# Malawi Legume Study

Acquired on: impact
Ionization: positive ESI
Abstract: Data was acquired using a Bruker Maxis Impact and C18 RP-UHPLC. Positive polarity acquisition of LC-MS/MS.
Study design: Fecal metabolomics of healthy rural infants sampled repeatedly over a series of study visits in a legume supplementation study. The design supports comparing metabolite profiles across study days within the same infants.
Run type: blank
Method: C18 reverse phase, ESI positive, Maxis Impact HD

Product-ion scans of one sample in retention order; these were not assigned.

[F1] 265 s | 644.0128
{"mz": [127.878,160.119,195.013,196.085,219.010,228.969,237.105,269.966,329.035,356.904,395.149,525.103,539.605,548.274,560.668,615.146,641.031,644.011], "intensity": [0.084,0.094,0.073,0.102,0.076,0.070,0.084,0.094,0.070,0.070,0.076,0.112,0.086,0.097,0.094,0.076,0.076,1.000]}

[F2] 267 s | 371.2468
{"mz": [81.068,123.038,125.033,131.086,142.089,159.002,203.960,236.981,297.720,309.986,315.912,321.131,337.220,338.360,344.842,350.010,358.023,371.242], "intensity": [0.084,0.090,0.099,0.084,0.075,0.078,0.078,0.081,0.087,0.087,0.114,0.102,0.078,0.078,0.087,0.156,0.141,1.000]}

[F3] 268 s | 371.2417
{"mz": [161.118,186.127,209.076,215.088,278.000,279.048,308.965,329.204,330.189,333.207,348.014,348.678,349.008,358.007,360.020,362.013,368.998,371.242], "intensity": [0.091,0.058,0.061,0.106,0.063,0.088,0.076,0.083,0.068,0.071,0.073,0.081,0.078,0.063,0.078,0.081,0.104,1.000]}

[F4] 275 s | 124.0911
{"mz": [84.045,95.084,99.947], "intensity": [1.000,0.958,0.709]}

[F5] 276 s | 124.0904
{"mz": [123.027,123.077,123.094,124.041,124.063,124.087], "intensity": [0.068,0.052,0.092,0.079,0.108,1.000]}

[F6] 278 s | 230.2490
{"mz": [83.024,85.098,102.972,124.089,134.012,167.944,199.132,201.158,212.059,212.234,220.105,230.251], "intensity": [0.107,0.056,0.056,0.112,0.056,0.107,0.080,0.056,0.092,0.047,0.083,1.000]}

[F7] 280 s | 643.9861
{"mz": [103.049,129.998,189.068,201.066,337.112,369.350,377.817,464.876,489.972,547.493,554.088,560.089,578.160,578.987,598.047,622.255,641.585,642.185], "intensity": [0.719,0.844,0.938,0.656,0.719,0.907,0.688,0.719,0.969,1.000,0.969,0.688,0.938,0.907,0.688,0.688,0.750,0.782]}

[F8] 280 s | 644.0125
{"mz": [249.949,254.179,278.059,311.943,326.065,371.035,384.892,391.905,401.071,455.869,497.950,535.110,542.286,618.225,622.029,641.540,642.458,644.005], "intensity": [0.084,0.071,0.133,0.101,0.071,0.078,0.088,0.078,0.075,0.120,0.101,0.068,0.117,0.071,0.101,0.114,0.088,1.000]}

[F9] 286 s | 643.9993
{"mz": [284.929,337.103,355.179,358.067,386.930,421.140,426.492,439.008,439.223,447.058,458.988,464.872,512.941,513.012,550.242,581.721,635.095,644.009], "intensity": [0.071,0.114,0.071,0.114,0.068,0.078,0.071,0.114,0.088,0.071,0.101,0.110,0.068,0.068,0.081,0.075,0.071,1.000]}

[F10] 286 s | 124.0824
{"mz": [83.055,85.013], "intensity": [0.750,1.000]}

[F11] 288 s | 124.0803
{"mz": [95.070,97.074], "intensity": [0.800,1.000]}

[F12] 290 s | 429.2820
{"mz": [90.978,152.871,154.019,203.980,277.099,285.073,329.025,356.966,370.151,382.961,388.195,390.125,396.042,405.030,418.887,422.015,427.163,429.284], "intensity": [0.109,0.075,0.071,0.090,0.084,0.106,0.075,0.071,0.075,0.099,0.099,0.090,0.075,0.149,0.075,0.096,0.087,1.000]}

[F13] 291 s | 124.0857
{"mz": [83.058,90.949,124.086], "intensity": [0.053,0.038,1.000]}

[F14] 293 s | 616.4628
{"mz": [212.914,243.946,246.920,247.936,265.946,269.939,274.932,287.943,289.944,290.933,331.957,349.965,393.969,413.969,455.990,477.991,540.009,616.456], "intensity": [0.569,0.695,0.689,0.609,0.483,0.749,0.464,0.583,0.675,0.464,0.497,0.510,0.556,0.589,0.457,0.537,1.000,0.669]}

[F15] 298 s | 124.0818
{"mz": [83.061,84.045,84.959,90.949,107.061,113.961], "intensity": [1.000,0.615,0.692,0.513,0.487,0.410]}

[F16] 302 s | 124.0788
{"mz": [84.044,84.960], "intensity": [1.000,0.833]}

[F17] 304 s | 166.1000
{"mz": [84.958,85.100,97.103,97.977,123.090,124.065,124.088,125.093,125.985,137.024,138.992,142.062,143.998,150.061,150.877,161.997,166.098], "intensity": [0.398,0.066,0.077,0.074,0.042,0.103,0.788,0.122,0.199,0.072,0.053,0.077,0.281,0.061,0.066,0.050,1.000]}

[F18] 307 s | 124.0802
{"mz": [79.052,80.046,84.044,84.960,106.062,108.046], "intensity": [0.368,0.309,1.000,0.794,0.309,0.397]}

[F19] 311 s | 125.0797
{"mz": [83.059,84.047,84.959,101.069,115.959,116.975], "intensity": [0.204,0.245,1.000,0.316,0.204,0.184]}

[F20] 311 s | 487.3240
{"mz": [140.068,162.115,225.157,225.990,229.913,235.020,237.068,242.969,252.933,265.104,285.013,298.924,316.697,352.923,446.278,455.493,478.671,487.323], "intensity": [0.079,0.224,0.083,0.102,0.096,0.076,0.112,0.112,0.089,0.083,0.092,0.096,0.086,0.109,0.096,0.079,0.102,1.000]}

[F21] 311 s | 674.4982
{"mz": [101.077,117.093,143.006,167.107,180.888,199.157,256.144,299.147,454.851,545.468,598.592,612.500,615.491,647.559,657.483,662.872,672.974,674.506], "intensity": [0.428,1.000,0.343,0.471,0.343,0.357,0.357,0.371,0.343,0.357,0.400,0.357,0.514,0.414,0.529,0.457,0.500,0.743]}

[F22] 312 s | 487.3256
{"mz": [142.983,162.114,173.119,199.087,245.114,298.986,299.184,337.126,342.182,416.987,425.279,425.970,426.194,429.446,430.844,434.816,440.162,487.321], "intensity": [0.061,0.132,0.048,0.067,0.059,0.055,0.052,0.067,0.050,0.050,0.067,0.061,0.069,0.067,0.073,0.065,0.050,1.000]}

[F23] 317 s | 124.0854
{"mz": [83.060,116.971,124.087], "intensity": [0.048,0.028,1.000]}

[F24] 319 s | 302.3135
{"mz": [86.057,106.084,125.097,163.092,188.911,193.075,195.121,200.943,207.019,232.994,242.023,242.254,250.289,277.038,281.936,292.150,300.290,300.685], "intensity": [0.658,1.000,0.526,0.658,0.526,0.632,0.711,0.632,0.632,0.421,0.526,0.789,0.921,0.447,0.605,0.763,0.737,0.553]}

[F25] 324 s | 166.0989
{"mz": [84.959,102.969,123.087,124.085,126.049,148.056,162.006,162.950,166.097], "intensity": [0.208,0.118,0.061,0.773,0.057,0.051,0.061,0.141,1.000]}

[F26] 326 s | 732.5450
{"mz": [117.090,118.094,184.077,200.035,216.107,233.173,330.069,404.854,407.295,569.281,587.148,632.833,661.389,661.445,673.792,715.539,729.701,732.553], "intensity": [0.559,0.360,0.567,0.423,0.306,0.441,0.306,0.234,0.198,0.198,0.225,0.207,0.252,0.225,0.207,0.306,0.243,1.000]}

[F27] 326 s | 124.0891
{"mz": [82.066,97.079,124.086], "intensity": [0.053,0.059,1.000]}

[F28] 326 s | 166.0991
{"mz": [84.959,107.025,121.984,124.086,125.074,125.989,143.998,154.077,162.009,166.096], "intensity": [0.335,0.081,0.055,0.428,0.081,0.098,0.224,0.053,0.128,1.000]}

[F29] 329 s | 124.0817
{"mz": [83.059,84.958,106.064,108.058,108.961], "intensity": [1.000,0.449,0.469,0.347,0.551]}

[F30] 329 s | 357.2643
{"mz": [99.076,140.106,147.011,216.933,218.942,227.054,236.876,239.149,244.169,262.239,279.939,305.015,315.975,319.058,323.022,337.207,357.266], "intensity": [0.094,0.056,0.122,0.069,0.088,0.081,0.056,0.050,0.053,0.085,0.069,0.088,0.066,0.053,0.066,0.056,1.000]}

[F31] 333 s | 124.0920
{"mz": [83.061,105.035], "intensity": [1.000,0.541]}

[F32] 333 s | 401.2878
{"mz": [140.998,180.107,212.915,237.081,260.934,265.115,295.026,298.051,299.926,354.240,356.944,367.006,376.844,377.996,394.902,399.173,399.312,401.290], "intensity": [0.060,0.046,0.046,0.044,0.044,0.046,0.048,0.066,0.062,0.046,0.044,0.050,0.050,0.052,0.042,0.052,0.127,1.000]}

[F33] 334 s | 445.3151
{"mz": [101.062,123.084,130.056,161.012,177.028,196.981,237.973,251.055,299.040,335.172,339.307,341.185,352.157,376.060,417.315,426.323,443.293,445.315], "intensity": [0.080,0.095,0.095,0.095,0.068,0.080,0.086,0.068,0.071,0.104,0.074,0.086,0.074,0.092,0.074,0.095,0.071,1.000]}

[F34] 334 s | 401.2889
{"mz": [124.999,128.953,137.058,143.099,144.102,217.948,239.234,257.955,266.833,291.924,338.015,341.245,366.034,377.949,393.731,399.217,399.309,401.289], "intensity": [0.034,0.038,0.047,0.048,0.047,0.031,0.047,0.041,0.045,0.032,0.038,0.044,0.039,0.031,0.075,0.066,0.189,1.000]}

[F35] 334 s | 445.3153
{"mz": [153.093,263.889,296.953,298.950,361.070,377.963,408.794,416.992,419.170,427.328,445.314], "intensity": [0.057,0.057,0.073,0.053,0.097,0.107,0.107,0.070,0.060,0.107,1.000]}

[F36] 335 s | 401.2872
{"mz": [115.951,119.955,133.091,160.994,162.988,172.943,181.113,232.912,244.963,255.021,256.883,341.265,348.218,355.898,367.000,391.022,399.307,401.287], "intensity": [0.091,0.117,0.067,0.091,0.082,0.082,0.114,0.067,0.135,0.088,0.079,0.099,0.070,0.096,0.132,0.105,0.208,1.000]}

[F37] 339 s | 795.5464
{"mz": [140.048,184.076,189.011,203.106,246.972,327.030,383.314,398.243,481.903,647.344,661.266,690.068,733.716,749.091,774.580,791.604,793.420,795.545], "intensity": [0.047,0.060,0.051,0.069,0.049,0.058,0.051,0.073,0.047,0.056,0.047,0.056,0.044,0.064,0.051,0.180,0.049,1.000]}

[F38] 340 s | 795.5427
{"mz": [117.098,184.070,211.102,213.090,220.014,224.125,246.142,307.123,333.874,381.047,398.171,477.941,536.492,538.498,637.346,734.837,740.642,795.540], "intensity": [0.048,0.054,0.044,0.038,0.042,0.031,0.029,0.039,0.033,0.032,0.049,0.029,0.028,0.038,0.028,0.032,0.036,1.000]}

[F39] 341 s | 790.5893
{"mz": [117.099,119.099,151.007,162.159,168.036,173.113,175.132,184.074,186.076,233.174,295.090,378.850,414.819,530.932,533.896,787.680,788.676,790.597], "intensity": [0.136,0.150,0.136,0.131,0.211,0.131,0.136,1.000,0.131,0.202,0.146,0.136,0.169,0.122,0.136,0.282,0.286,0.277]}

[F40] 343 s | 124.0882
{"mz": [80.050,124.087], "intensity": [0.034,1.000]}

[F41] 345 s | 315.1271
{"mz": [105.034,125.996,139.078,149.060,150.056,151.086,164.047,171.113,183.109,199.032,221.020,223.007,272.146,274.048,313.203,313.229], "intensity": [0.100,0.068,0.074,1.000,0.142,0.055,0.119,0.058,0.081,0.068,0.068,0.052,0.071,0.142,0.097,0.097]}

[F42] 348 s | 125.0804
{"mz": [84.057,84.958], "intensity": [0.213,1.000]}

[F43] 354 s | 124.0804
{"mz": [83.060,115.965,117.952], "intensity": [1.000,0.273,0.250]}

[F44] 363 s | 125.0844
{"mz": [84.959,102.965,125.087], "intensity": [0.306,0.217,1.000]}

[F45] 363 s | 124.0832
{"mz": [79.054,124.087], "intensity": [0.036,1.000]}

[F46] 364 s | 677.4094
{"mz": [101.096,159.095,232.889,274.097,365.275,388.110,388.945,418.918,438.108,517.270,538.498,585.393,613.220,615.029,630.248,631.418,656.547,677.415], "intensity": [0.070,0.062,0.125,0.085,0.068,0.070,0.068,0.062,0.085,0.075,0.065,0.065,0.088,0.120,0.070,0.083,0.075,1.000]}

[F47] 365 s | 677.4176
{"mz": [87.046,183.063,189.010,205.146,226.087,262.890,294.842,317.066,322.682,337.106,590.379,593.742,651.864,655.092,657.483,663.805,674.484,677.409], "intensity": [0.085,0.110,0.081,0.085,0.097,0.078,0.075,0.081,0.088,0.119,0.119,0.088,0.085,0.103,0.107,0.081,0.085,1.000]}

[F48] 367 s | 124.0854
{"mz": [84.047,103.951,108.040,108.068,124.087], "intensity": [0.027,0.017,0.029,0.026,1.000]}

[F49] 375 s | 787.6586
{"mz": [120.069,168.021,168.041,170.031,184.074,185.056,185.080,264.269,341.316,547.620,644.029,747.756,772.730,787.668], "intensity": [0.049,0.062,0.063,0.042,1.000,0.062,0.041,0.117,0.048,0.052,0.049,0.041,0.042,0.252]}

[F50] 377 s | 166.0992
{"mz": [82.026,83.057,84.945,84.958,85.044,95.049,107.971,123.091,124.085,125.076,125.983,138.984,140.047,143.991,148.088,162.009,163.033,166.098], "intensity": [0.073,0.066,0.046,0.112,0.057,0.050,0.057,0.050,0.703,0.062,0.133,0.046,0.062,0.041,0.053,0.201,0.057,1.000]}

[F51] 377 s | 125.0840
{"mz": [83.061,106.064,125.085], "intensity": [0.114,0.081,1.000]}

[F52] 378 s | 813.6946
{"mz": [103.052,151.115,184.074,206.064,264.266,357.984,580.650,598.330,716.882,792.677,813.690], "intensity": [0.045,0.050,1.000,0.041,0.081,0.045,0.043,0.043,0.052,0.074,0.131]}

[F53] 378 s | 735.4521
{"mz": [184.077,229.159,255.042,339.250,343.165,375.959,435.867,480.695,589.112,604.668,625.607,631.397,633.860,658.745,673.986,689.443,721.270,735.445], "intensity": [0.173,0.053,0.055,0.057,0.061,0.068,0.053,0.063,0.057,0.057,0.066,0.070,0.053,0.057,0.055,0.212,0.094,1.000]}

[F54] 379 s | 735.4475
{"mz": [100.948,184.071,189.106,196.109,253.037,255.108,299.109,310.920,342.196,343.077,421.925,433.244,439.386,445.972,643.447,690.439,732.537,735.455], "intensity": [0.054,0.122,0.057,0.059,0.059,0.063,0.084,0.075,0.059,0.068,0.075,0.057,0.061,0.066,0.082,0.059,0.077,1.000]}

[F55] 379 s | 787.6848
{"mz": [168.037,184.074,185.082,195.006,287.904,291.349,345.253,432.310,501.182,512.300,593.051,593.930,628.948,644.060,650.589,754.084,785.608,787.674], "intensity": [0.059,1.000,0.084,0.052,0.063,0.109,0.075,0.068,0.070,0.059,0.061,0.054,0.052,0.082,0.050,0.070,0.061,0.272]}

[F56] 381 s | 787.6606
{"mz": [125.002,168.035,184.043,184.074,185.090,245.938,247.956,279.136,339.297,384.369,485.212,496.121,536.926,538.883,645.312,688.766,720.532,787.669], "intensity": [0.102,0.049,0.047,1.000,0.074,0.049,0.049,0.059,0.053,0.049,0.057,0.049,0.049,0.086,0.047,0.066,0.074,0.279]}

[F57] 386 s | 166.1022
{"mz": [84.953,97.991,107.064,116.003,124.087,124.978,125.082,144.002,152.010,162.013], "intensity": [0.177,0.150,0.177,0.197,1.000,0.109,0.578,0.170,0.136,0.231]}

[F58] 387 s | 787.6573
{"mz": [102.123,168.039,177.164,184.074,185.076,270.982,318.079,378.056,417.319,473.200,474.791,491.235,524.506], "intensity": [0.041,0.049,0.055,1.000,0.119,0.044,0.044,0.041,0.065,0.045,0.045,0.049,0.051]}

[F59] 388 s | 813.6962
{"mz": [104.107,184.073,552.522], "intensity": [0.044,1.000,0.059]}

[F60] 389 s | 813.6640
{"mz": [184.073,185.082,264.269,538.084,811.650], "intensity": [1.000,0.084,0.042,0.044,0.043]}
